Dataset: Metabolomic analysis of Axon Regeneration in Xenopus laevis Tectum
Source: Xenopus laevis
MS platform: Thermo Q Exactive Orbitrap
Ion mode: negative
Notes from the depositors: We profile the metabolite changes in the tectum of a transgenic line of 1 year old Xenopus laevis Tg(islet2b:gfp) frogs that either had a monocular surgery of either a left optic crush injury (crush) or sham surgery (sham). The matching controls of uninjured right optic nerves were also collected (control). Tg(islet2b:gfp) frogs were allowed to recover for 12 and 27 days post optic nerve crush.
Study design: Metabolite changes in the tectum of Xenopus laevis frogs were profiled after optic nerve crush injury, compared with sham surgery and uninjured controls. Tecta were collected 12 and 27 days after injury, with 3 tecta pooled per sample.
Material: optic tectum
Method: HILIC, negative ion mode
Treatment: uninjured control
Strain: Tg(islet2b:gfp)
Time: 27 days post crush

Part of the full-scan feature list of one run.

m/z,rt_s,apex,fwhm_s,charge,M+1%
191.000,163,5.1e4,6,-,-
158.846,163,4.7e4,6,-,-
235.926,163,3.9e4,6,-,-
250.112,163,3.9e4,18,-,-
170.870,163,3.9e4,6,-,-
433.236,163,3.8e4,7,1,26
259.817,163,3.8e4,6,-,-
189.931,163,3.8e4,6,-,-
264.136,163,3.7e4,7,-,-
224.804,163,3.7e4,6,-,-
176.817,163,3.6e4,6,-,-
300.097,163,3.6e4,9,-,-
231.932,163,3.6e4,6,-,-
135.030,163,3.4e4,7,-,-
287.152,163,3.4e4,4,-,-
118.004,163,3.4e4,7,-,-
219.091,163,3.1e4,6,-,-
180.878,163,2.9e4,5,-,-
218.817,163,2.9e4,5,-,-
439.685,163,2.8e4,5,-,-
138.005,163,2.6e4,8,-,-
135.019,163,2.6e4,5,-,-
192.928,163,2.6e4,6,-,-
405.205,163,2.4e4,4,-,-
419.221,163,2.3e4,4,-,-
172.867,163,2.3e4,6,-,-
309.959,163,2.2e4,6,-,-
166.833,163,2.0e4,8,-,-
163.839,163,2.0e4,5,-,-
443.679,163,1.9e4,4,-,-
182.896,163,1.8e4,6,-,-
119.946,163,1.7e4,8,-,-
121.003,163,1.7e4,7,-,-
121.912,163,1.6e4,5,-,-
117.018,163,1.6e4,13,-,-
179.902,163,1.6e4,6,-,-
144.893,163,1.6e4,6,-,-
114.016,163,1.6e4,8,-,-
226.801,163,1.5e4,5,-,-
284.081,163,1.5e4,5,-,-
127.896,163,1.4e4,6,-,-
158.072,163,1.4e4,7,-,-
339.200,163,1.3e4,8,-,-
438.244,163,1.3e4,8,-,-
115.003,163,1.3e4,6,-,-
252.109,163,1.2e4,8,-,-
128.932,163,1.2e4,18,-,-
498.280,163,1.2e4,6,-,-
165.902,163,1.2e4,6,-,-
145.941,163,1.1e4,8,-,-
152.925,163,1.1e4,8,-,-
253.827,163,1.1e4,13,-,-
159.844,163,1.1e4,9,-,-
268.182,163,1.1e4,6,-,-
202.802,163,1.0e4,6,-,-
373.215,163,1.0e4,12,-,-
87.716,163,1.0e4,5,-,-
180.812,163,9.6e3,7,-,-
146.908,163,9.6e3,5,-,-
423.208,163,9.5e3,6,-,-
432.097,163,9.4e3,7,-,-
224.077,163,9.3e3,7,-,-
87.716,163,9.1e3,8,-,-
169.833,163,9.0e3,9,-,-
134.046,163,8.7e3,8,-,-
183.920,163,8.7e3,6,-,-
135.004,163,8.6e3,6,-,-
190.004,163,8.5e3,12,-,-
187.100,163,8.1e3,7,-,-
225.897,163,8.0e3,8,-,-
249.942,163,8.0e3,7,-,-
445.676,163,7.7e3,5,-,-
215.868,163,7.7e3,7,-,-
332.123,163,7.3e3,7,-,-
159.866,163,6.9e3,6,-,-
227.130,163,6.9e3,9,-,-
215.132,163,6.4e3,6,-,-
297.153,163,6.3e3,9,-,-
165.836,163,6.2e3,12,-,-
144.056,163,6.2e3,9,-,-
157.064,163,6.1e3,7,-,-
362.970,163,6.1e3,22,-,-
167.900,163,6.1e3,5,-,-
258.819,163,6.0e3,8,-,-
164.102,163,5.7e3,14,-,-
261.813,163,5.6e3,5,-,-
312.173,163,5.4e3,5,-,-
197.800,163,5.1e3,7,-,-
272.063,163,4.5e3,16,-,-
222.830,163,4.5e3,8,-,-
131.034,163,3.6e3,23,-,-
277.131,164,1.1e4,14,-,-
91.876,164,4.9e3,9,-,-
94.003,164,3.7e3,17,-,-
82.978,164,3.3e3,10,-,-
293.176,165,6.7e3,10,-,-
87.714,166,4.5e3,14,-,-
68.994,167,5.1e4,13,-,-
328.128,169,5.3e4,14,1,18
107.993,169,4.7e4,10,-,-
209.834,169,4.6e4,4,-,-
203.799,169,4.6e4,10,-,-
222.080,169,3.8e4,7,1,10
236.096,169,3.5e4,7,1,9
219.091,169,3.3e4,4,-,-
314.113,169,3.2e4,4,-,-
153.991,169,3.0e4,18,-,-
298.097,169,2.9e4,10,-,-
129.975,169,2.9e4,5,-,-
325.185,169,2.9e4,14,1,20
110.999,169,2.9e4,17,-,-
264.935,169,2.7e4,5,-,-
228.994,169,2.7e4,19,-,-
196.947,169,2.6e4,5,-,-
298.943,169,2.6e4,13,-,-
316.948,169,2.5e4,7,-,-
284.081,169,2.4e4,4,-,-
172.094,169,2.3e4,18,-,-
241.758,169,2.2e4,10,-,-
311.169,169,2.2e4,15,-,-
321.103,169,2.1e4,4,-,-
140.912,169,2.1e4,4,-,-
270.066,169,2.1e4,4,-,-
239.760,169,2.0e4,4,-,-
188.897,169,1.9e4,4,-,-
104.953,169,1.8e4,6,-,-
287.078,169,1.8e4,4,-,-
172.063,169,1.8e4,4,-,-
209.061,169,1.8e4,10,-,-
92.927,169,1.8e4,5,-,-
161.842,169,1.8e4,4,-,-
118.930,169,1.7e4,6,-,-
182.988,169,1.7e4,16,-,-
119.946,169,1.7e4,5,-,-
126.935,169,1.6e4,18,-,-
172.074,169,1.6e4,8,-,-
172.867,169,1.6e4,4,-,-
167.836,169,1.5e4,4,-,-
172.110,169,1.5e4,4,-,-
243.755,169,1.4e4,12,-,-
219.855,169,1.4e4,7,-,-
172.148,169,1.4e4,13,-,-
263.115,169,1.3e4,5,-,-
94.924,169,1.3e4,8,-,-
249.099,169,1.3e4,9,-,-
150.941,169,1.3e4,6,-,-
131.989,169,1.3e4,7,-,-
131.035,169,1.3e4,10,-,-
288.088,169,1.3e4,5,-,-
130.956,169,1.2e4,5,-,-
423.208,169,1.2e4,9,-,-
221.852,169,1.2e4,7,-,-
171.007,169,1.2e4,8,-,-
89.023,169,1.2e4,5,-,-
177.844,169,1.2e4,5,-,-
135.075,169,1.2e4,4,-,-
318.087,169,1.2e4,19,-,-
190.894,169,1.2e4,8,-,-
387.231,169,1.1e4,5,-,-
117.020,169,1.1e4,10,-,-
166.915,169,1.1e4,3,-,-
126.904,169,1.1e4,4,-,-
115.003,169,1.0e4,10,-,-
142.909,169,1.0e4,8,-,-
167.931,169,9.7e3,10,-,-
144.923,169,9.3e3,5,-,-
300.032,169,8.9e3,4,-,-
257.047,169,8.8e3,7,-,-
179.841,169,8.6e3,9,-,-
138.019,169,8.6e3,4,-,-
254.012,169,8.3e3,5,-,-
308.171,169,7.8e3,8,-,-
132.019,169,7.0e3,5,-,-
251.115,169,6.7e3,15,-,-
171.831,169,6.5e3,5,-,-
468.078,169,6.4e3,4,-,-
203.844,169,6.4e3,7,-,-
156.054,169,6.3e3,9,-,-
236.081,169,6.3e3,10,-,-
395.176,169,6.1e3,16,-,-
300.001,169,6.1e3,17,-,-
409.192,169,5.8e3,15,-,-
392.187,169,5.5e3,10,-,-
423.223,169,5.3e3,20,-,-
118.015,169,4.3e3,7,-,-
157.862,169,4.2e3,16,-,-
486.069,169,3.8e3,22,-,-
211.058,169,3.8e3,10,-,-
71.521,169,3.7e3,8,-,-
182.022,169,3.6e3,18,-,-
302.029,169,3.5e3,14,-,-
472.039,169,3.2e3,18,-,-
172.084,170,5.2e4,12,-,-
87.718,170,8.3e3,5,-,-
87.719,170,4.2e3,12,-,-
87.717,170,3.8e3,17,-,-
87.711,170,3.3e3,13,-,-
992.565,170,3.3e3,8,-,-
91.005,172,1.5e4,8,-,-
259.001,172,1.3e4,20,-,-
90.009,172,5.0e3,12,-,-
209.004,172,4.5e3,24,-,-
789.429,172,4.0e3,6,-,-
112.987,173,1.7e4,13,-,-
172.080,173,1.1e4,17,-,-
112.988,173,4.6e3,10,-,-
301.100,173,2.4e3,12,-,-
156.056,174,3.5e4,5,-,-
138.859,174,2.5e4,6,-,-
135.970,174,2.3e4,7,-,-
223.002,174,3.6e3,13,-,-
198.808,175,4.9e4,5,-,-
107.993,175,2.2e4,6,-,-
172.066,175,4.5e3,6,-,-
789.413,175,3.9e3,14,-,-
161.071,175,3.1e3,6,-,-
288.088,175,2.9e3,8,-,-
245.752,175,2.2e3,9,-,-
194.988,177,2.5e4,9,-,-
91.004,177,1.7e4,7,-,-
80.973,178,1.0e4,8,-,-
91.876,178,2.5e3,6,-,-
148.952,180,9.5e3,5,-,-
174.955,180,2.2e3,5,-,-
88.987,181,2.7e3,5,-,-
180.972,184,5.3e4,3,-,-
170.870,184,4.6e4,3,-,-
128.959,184,4.4e4,4,-,-
248.961,184,3.7e4,3,-,-
172.867,184,3.0e4,4,-,-
191.855,184,1.3e4,6,-,-
258.916,184,1.2e4,5,-,-
196.947,184,1.2e4,6,-,-
179.902,184,1.0e4,5,-,-
161.842,184,9.1e3,4,-,-
185.865,184,8.1e3,6,-,-
215.868,184,7.9e3,6,-,-
224.827,184,6.8e3,6,-,-
169.873,184,6.1e3,6,-,-
108.935,184,5.9e3,6,-,-
171.831,184,3.5e3,5,-,-
146.938,185,4.2e4,3,-,-
142.896,185,2.2e4,6,-,-
182.896,185,1.9e4,3,-,-
125.898,185,1.7e4,4,-,-
231.932,185,1.4e4,6,-,-
177.865,185,1.2e4,6,-,-
179.862,185,6.5e3,3,-,-
152.925,185,5.3e3,4,-,-
98.906,185,5.2e3,3,-,-
391.190,186,4.4e4,4,-,-
314.729,186,3.5e4,3,-,-
345.184,186,2.8e4,5,-,-
156.056,186,2.6e4,4,-,-
260.141,186,1.6e4,4,-,-
232.109,186,1.4e4,4,-,-
246.125,186,1.4e4,4,-,-
105.959,186,1.0e4,9,-,-
219.090,186,7.1e3,4,-,-
107.993,187,1.6e4,7,-,-
112.982,188,1.2e4,7,-,-
144.923,189,7.6e3,5,-,-
84.989,190,3.1e4,4,-,-
344.979,190,3.1e4,50,-,-
224.983,190,2.1e4,3,-,-
118.992,190,1.3e4,6,-,-
180.989,190,1.2e4,6,-,-
208.988,190,1.1e4,6,-,-
286.073,190,7.9e3,9,-,-
172.083,191,4.1e4,5,-,-
235.926,191,4.1e4,8,-,-
159.869,191,3.1e4,12,-,-
125.899,191,2.7e4,4,-,-
189.931,191,2.0e4,4,-,-
125.898,191,2.0e4,6,-,-
118.013,191,1.8e4,3,-,-
262.976,191,1.3e4,6,-,-
146.938,191,1.1e4,5,-,-
144.893,191,9.9e3,9,-,-
144.894,191,9.6e3,15,-,-
172.867,191,9.5e3,4,-,-
127.896,191,9.3e3,3,-,-
246.805,191,8.3e3,6,-,-
98.906,191,8.0e3,3,-,-
192.928,191,6.5e3,4,-,-
225.897,191,6.4e3,6,-,-
180.877,191,6.1e3,4,-,-
172.027,191,6.0e3,3,-,-
222.830,191,5.9e3,9,-,-
288.086,191,4.6e3,7,-,-
87.716,191,4.2e3,3,-,-
324.270,191,2.8e3,5,-,-
135.970,192,2.3e4,5,-,-
105.018,192,1.6e4,4,-,-
191.855,192,8.0e3,8,-,-
89.023,192,6.1e3,6,-,-
224.827,192,5.7e3,5,-,-
121.912,192,4.8e3,15,-,-
100.904,192,4.2e3,4,-,-
789.432,192,3.8e3,9,-,-
112.982,193,1.2e4,19,-,-
594.323,194,1.9e4,9,1,31
220.814,194,1.4e4,15,-,-
498.280,194,7.4e3,17,-,-
173.094,194,6.2e3,7,-,-
506.708,194,4.4e3,5,-,-
172.062,194,3.5e3,9,-,-
441.682,195,2.9e4,4,-,-
218.817,195,2.2e4,6,-,-
439.685,195,2.2e4,6,-,-
164.004,195,1.9e4,7,-,-
443.679,195,1.8e4,7,-,-
197.803,195,1.1e4,6,-,-
437.688,195,8.5e3,7,-,-
245.793,195,6.3e3,16,-,-
504.711,195,5.5e3,4,-,-
91.876,195,4.9e3,15,-,-
512.296,195,4.1e3,6,-,-
236.081,195,4.0e3,9,-,-
467.716,195,4.0e3,6,-,-
413.650,195,3.8e3,5,-,-
506.727,195,2.6e3,8,-,-
196.811,196,4.5e4,8,-,-
128.959,196,3.7e4,4,-,-
105.018,196,2.5e4,6,-,-
152.925,196,4.9e3,16,-,-
445.676,196,4.3e3,7,-,-
174.955,196,2.8e3,8,-,-
94.004,196,2.2e3,5,-,-
144.991,197,5.3e4,14,-,-
107.993,197,2.8e4,12,-,-
105.959,197,1.7e4,12,-,-
311.169,197,1.4e4,17,-,-
117.018,197,1.0e4,16,-,-
259.001,197,8.9e3,42,-,-
165.902,197,7.1e3,12,-,-
362.970,197,6.6e3,46,-,-
484.265,197,6.0e3,23,-,-
789.402,197,5.3e3,15,-,-
130.992,197,5.1e3,13,-,-
326.188,197,5.0e3,17,-,-
87.712,197,4.2e3,19,-,-
231.984,197,4.1e3,6,-,-
472.039,197,4.0e3,17,-,-
180.878,199,1.2e4,9,-,-
135.970,200,2.9e4,7,-,-
197.803,200,2.4e4,9,-,-
172.065,200,1.6e4,8,-,-
172.109,200,1.4e4,12,-,-
172.147,200,9.7e3,21,-,-
172.100,200,8.8e3,15,-,-
172.077,200,8.5e3,10,-,-
172.075,200,7.3e3,17,-,-
245.948,200,4.6e3,19,-,-
172.941,200,4.5e3,18,-,-
116.024,200,2.7e3,12,-,-
139.001,201,4.3e4,15,-,-
168.989,201,2.7e4,47,-,-
294.982,201,2.4e4,48,-,-
164.004,201,2.2e4,5,-,-
325.185,201,1.5e4,18,-,-
197.801,201,7.7e3,9,-,-
84.008,201,5.5e3,9,-,-
146.891,201,4.2e3,8,-,-
373.215,201,4.2e3,17,-,-
112.997,201,3.4e3,8,-,-
161.071,201,3.1e3,18,-,-
219.091,202,3.3e4,5,-,-
178.880,202,3.2e4,12,-,-
118.004,202,3.1e4,14,-,-
248.961,202,3.0e4,5,-,-
105.018,202,3.0e4,6,-,-
153.991,202,2.9e4,21,-,-
195.806,202,2.9e4,9,-,-
418.081,202,2.8e4,10,1,13
110.999,202,2.7e4,21,-,-
107.993,202,2.7e4,4,-,-
321.103,202,2.1e4,8,-,-
166.832,202,1.9e4,4,-,-
128.932,202,1.8e4,14,-,-
316.948,202,1.8e4,5,-,-
182.988,202,1.8e4,10,-,-
252.109,202,1.6e4,9,-,-
102.956,202,1.5e4,12,-,-
199.800,202,1.5e4,7,-,-
221.852,202,1.4e4,7,-,-
129.975,202,1.4e4,7,-,-
265.148,202,1.2e4,20,-,-
150.941,202,1.2e4,7,-,-
196.947,202,1.2e4,5,-,-
138.005,202,1.2e4,16,-,-
423.208,202,1.1e4,7,-,-
419.221,202,1.1e4,9,-,-
408.179,202,1.0e4,8,-,-
405.205,202,1.0e4,6,-,-
146.965,202,1.0e4,7,-,-
118.930,202,1.0e4,8,-,-
332.923,202,9.5e3,7,-,-
195.804,202,9.1e3,13,-,-
236.081,202,8.8e3,6,-,-
